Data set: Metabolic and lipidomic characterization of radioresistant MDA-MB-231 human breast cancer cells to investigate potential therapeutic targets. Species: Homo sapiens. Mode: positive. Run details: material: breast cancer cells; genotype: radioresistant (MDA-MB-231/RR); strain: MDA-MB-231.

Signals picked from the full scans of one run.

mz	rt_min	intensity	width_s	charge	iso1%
795.6	1.86	2.2e4	10	-	-
796.9	1.86	2.1e4	6	-	-
775.7	1.86	2.0e4	4	-	-
641.8	1.86	1.9e4	2	-	-
896.7	1.86	1.8e4	5	-	-
1054.3	1.86	1.7e4	4	-	-
837.2	1.86	1.7e4	2	-	-
597.1	1.86	1.7e4	3	-	-
1036.2	1.86	2.2e4	2	-	-
790.3	1.86	2.1e4	2	-	-
746.9	1.86	1.8e4	0	-	-
623.1	1.86	1.7e4	3	-	-
592.8	1.86	3.0e4	4	-	-
563.2	1.86	3.0e4	4	-	-
895.3	1.86	2.9e4	2	-	-
808.5	1.86	2.6e4	2	-	-
806.6	1.86	2.2e4	2	-	-
986.4	1.86	2.0e4	5	-	-
580.0	1.86	1.7e4	4	-	-
591.7	1.86	1.7e4	4	-	-
744.2	1.86	1.7e4	4	-	-
1025.4	1.86	1.7e4	2	1	77
585.2	1.86	2.8e4	6	-	-
822.6	1.86	2.5e4	3	-	-
576.9	1.86	2.1e4	3	-	-
735.6	1.86	2.0e4	5	-	-
577.5	1.86	2.0e4	6	-	-
811.5	1.86	1.9e4	8	-	-
1021.3	1.86	1.9e4	1	-	-
835.5	1.86	1.7e4	2	-	-
629.1	1.86	1.7e4	4	-	-
748.5	1.87	2.4e4	10	-	-
790.8	1.87	2.1e4	3	-	-
1037.0	1.87	1.9e4	6	-	-
769.6	1.87	1.9e4	6	-	-
792.8	1.87	1.8e4	2	-	-
579.3	1.87	2.5e4	6	-	-
896.2	1.87	2.4e4	5	-	-
834.9	1.87	1.8e4	1	-	-
595.2	1.87	3.1e4	3	-	-
776.5	1.87	1.7e4	7	-	-
624.1	1.87	1.7e4	10	-	-
766.3	1.87	2.6e4	6	1	50
832.1	1.87	2.3e4	5	-	-
626.8	1.87	2.0e4	8	-	-
685.0	1.87	2.0e4	4	-	-
783.0	1.87	1.9e4	2	-	-
809.4	1.87	1.9e4	10	-	-
835.3	1.87	1.8e4	7	-	-
835.8	1.87	1.7e4	5	-	-
805.4	1.87	1.9e4	3	-	-
897.0	1.87	1.7e4	1	-	-
986.6	1.87	1.7e4	3	-	-
1009.7	1.88	2.8e4	2	-	-
790.3	1.88	2.5e4	3	-	-
775.1	1.88	2.5e4	2	-	-
623.3	1.88	2.3e4	5	-	-
596.0	1.88	2.3e4	8	-	-
830.6	1.88	2.0e4	5	-	-
676.1	1.88	1.9e4	6	-	-
824.0	1.88	1.8e4	5	-	-
836.4	1.88	2.3e4	5	1	46
564.4	1.88	2.2e4	9	-	-
747.7	1.88	2.1e4	3	-	-
591.3	1.88	2.1e4	1	-	-
1033.4	1.88	2.0e4	3	-	-
1170.2	1.88	1.9e4	2	-	-
480.8	1.88	1.7e4	3	-	-
1026.7	1.88	1.7e4	7	-	-
785.4	1.88	3.0e4	6	-	-
576.7	1.88	2.9e4	4	-	-
943.7	1.88	2.4e4	2	1	47
702.4	1.88	2.2e4	2	-	-
825.7	1.88	2.2e4	6	-	-
777.4	1.88	1.8e4	6	-	-
812.3	1.88	1.7e4	4	-	-
823.7	1.88	1.7e4	2	-	-
533.2	1.88	1.8e4	3	-	-
808.7	1.88	2.6e4	10	-	-
616.0	1.88	1.9e4	4	-	-
796.7	1.88	1.7e4	1	-	-
732.1	1.89	3.1e4	2	-	-
811.6	1.89	2.7e4	4	-	-
796.4	1.89	2.2e4	4	-	-
827.1	1.89	2.0e4	3	-	-
719.9	1.89	1.9e4	1	-	-
1027.4	1.89	1.9e4	4	-	-
848.6	1.89	1.8e4	2	1	61
836.0	1.89	1.7e4	1	-	-
791.7	1.89	1.7e4	5	-	-
759.9	1.89	2.9e4	3	-	-
733.8	1.89	2.8e4	2	-	-
610.7	1.89	2.5e4	4	-	-
818.3	1.89	2.4e4	1	-	-
719.5	1.89	2.0e4	5	-	-
579.7	1.89	2.0e4	11	-	-
686.1	1.89	1.6e4	6	-	-
798.3	1.89	1.9e4	9	-	-
1015.2	1.89	1.9e4	7	-	-
640.6	1.89	1.7e4	4	-	-
